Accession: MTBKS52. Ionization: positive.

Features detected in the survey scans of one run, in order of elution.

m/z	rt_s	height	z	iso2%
524.523	961	5.8e1	-	-
551.544	961	4.1e1	-	-
284.187	961	3.0e1	-	-
223.998	961	2.5e1	-	-
528.569	961	1.7e1	-	-
594.607	962	8.7e1	-	-
593.595	962	5.6e1	-	-
332.300	962	4.8e1	-	-
141.987	962	4.6e1	-	-
574.546	962	4.5e1	-	-
712.682	962	2.0e1	-	-
407.348	962	1.8e1	-	-
139.992	963	6.7e1	-	-
275.275	963	6.4e1	-	-
548.530	963	4.9e1	-	-
577.560	963	4.1e1	-	-
641.579	963	3.4e1	-	-
532.480	963	2.9e1	-	-
547.515	963	2.8e1	-	-
245.886	963	2.2e1	-	-
602.573	963	5.6e1	-	-
674.666	963	4.3e1	-	-
635.641	963	3.9e1	-	-
637.646	963	3.6e1	-	-
182.191	963	3.5e1	-	-
146.983	963	3.5e1	-	-
615.575	963	3.5e1	-	-
492.283	963	2.5e1	-	-
684.653	963	2.3e1	-	-
547.500	963	2.3e1	-	-
708.518	963	1.9e1	-	-
582.600	964	7.3e1	-	-
200.168	964	6.4e1	-	-
607.603	964	5.1e1	-	-
598.637	964	2.4e1	-	-
564.559	964	7.8e1	-	-
644.620	964	4.7e1	-	-
660.643	964	4.6e1	-	-
651.664	964	3.9e1	-	-
534.506	964	3.7e1	-	-
